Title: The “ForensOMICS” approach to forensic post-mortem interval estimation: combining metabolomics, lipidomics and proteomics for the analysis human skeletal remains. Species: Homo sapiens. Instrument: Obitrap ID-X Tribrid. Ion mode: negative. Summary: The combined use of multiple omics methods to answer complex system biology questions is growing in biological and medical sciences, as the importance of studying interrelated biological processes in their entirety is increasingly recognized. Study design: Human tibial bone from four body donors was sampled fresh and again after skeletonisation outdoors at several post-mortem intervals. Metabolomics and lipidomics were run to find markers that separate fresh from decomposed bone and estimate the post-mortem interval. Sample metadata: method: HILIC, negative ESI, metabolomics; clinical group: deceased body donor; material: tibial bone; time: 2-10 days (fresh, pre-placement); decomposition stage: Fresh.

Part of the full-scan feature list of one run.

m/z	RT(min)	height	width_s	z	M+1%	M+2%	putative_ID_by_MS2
762.620	10.46	1.2e6	4	1	43	10	C44H85NNaO7-
711.623	10.46	7.8e5	5	1	49	14
808.612	10.46	6.3e5	5	1	64	21
985.765	10.46	2.8e5	25	1	65	-
648.626	10.46	2.2e5	4	1	49	19
733.644	10.46	2.0e5	5	1	42	16
943.756	10.54	2.3e5	9	1	65	19
696.648	10.64	6.4e5	4	1	48	12	C43H86NO5-
935.751	10.69	6.6e5	15	1	64	22
708.648	10.72	9.4e5	5	1	48	13
698.620	10.72	2.7e5	5	1	45	37
925.723	10.74	2.7e5	13	1	60	-
962.770	10.79	9.1e5	15	1	39	10
952.742	10.80	2.9e5	16	-	-	-
961.767	10.82	1.5e6	15	-	-	-
987.783	10.82	3.2e5	16	1	63	35
951.738	10.83	4.5e5	15	-	-	-
953.740	10.83	2.4e5	15	1	48	-
755.544	10.91	1.7e5	48	-	-	-
680.654	10.92	1.7e5	5	1	51	14
831.561	10.94	2.2e5	68	-	-	-
722.664	10.96	5.8e5	5	1	49	13	C45H88NO5-
712.635	10.96	2.3e5	5	1	50	36
753.545	11.00	3.0e5	48	1	55	-
846.752	11.16	1.8e5	7	1	56	17
874.610	11.20	2.0e5	49	-	-	-
797.591	11.30	3.1e5	41	1	45	20
873.607	11.30	3.0e5	46	-	-	-
795.592	11.33	5.4e5	44	1	64	-
369.239	11.33	2.1e5	69	1	25	-
481.329	11.34	2.1e5	43	1	37	44
868.633	11.36	1.9e5	27	-	-	-
822.752	11.54	1.7e5	5	1	69	23
848.767	11.56	3.2e5	5	1	60	18
869.630	11.75	1.6e5	14	-	-	-
867.631	11.79	2.5e5	15	1	74	-
367.242	11.82	5.7e5	75	-	-	-
582.878	11.83	1.6e5	82	-	-	-
514.891	11.84	2.5e5	89	-	-	-
384.933	11.86	2.0e5	93	-	-	-
452.921	12.10	1.8e5	22	-	-	-
582.878	12.14	1.8e5	18	-	-	-
869.630	12.24	1.6e5	15	-	-	-
514.891	12.25	2.5e5	20	-	-	-
481.329	12.25	2.4e5	15	1	35	39
867.630	12.28	2.8e5	15	1	65	-
369.239	12.28	2.1e5	17	-	-	-
446.904	12.33	2.9e5	22	-	-	-
508.874	12.33	1.7e5	20	-	-	-
878.662	12.52	1.2e6	194	-	-	-
514.891	12.61	2.5e5	21	-	-	-
879.661	12.63	5.9e5	189	1	39	-
877.659	12.64	1.6e6	193	-	-	-
582.878	12.64	1.8e5	19	-	-	-
452.921	12.66	1.8e5	21	-	-	-
369.239	12.70	2.1e5	18	1	25	-
909.677	12.71	1.9e5	15	1	72	67
367.242	12.72	6.2e5	18	-	-	-
867.630	12.72	3.4e5	15	1	80	66
481.329	12.73	2.4e5	16	1	31	39
867.630	13.03	3.4e5	13	1	61	58
910.679	13.19	2.1e5	18	-	-	-
919.706	13.24	1.1e6	80	-	-	-
922.709	13.24	1.9e5	80	-	-	-
920.708	13.47	8.6e5	79	-	-	-
909.677	13.56	2.6e5	25	-	-	-
987.786	13.64	2.7e5	62	-	-	-
911.677	13.65	1.9e5	25	1	54	-
977.757	13.67	1.9e5	57	-	-	-
988.789	13.81	1.9e5	86	-	-	-
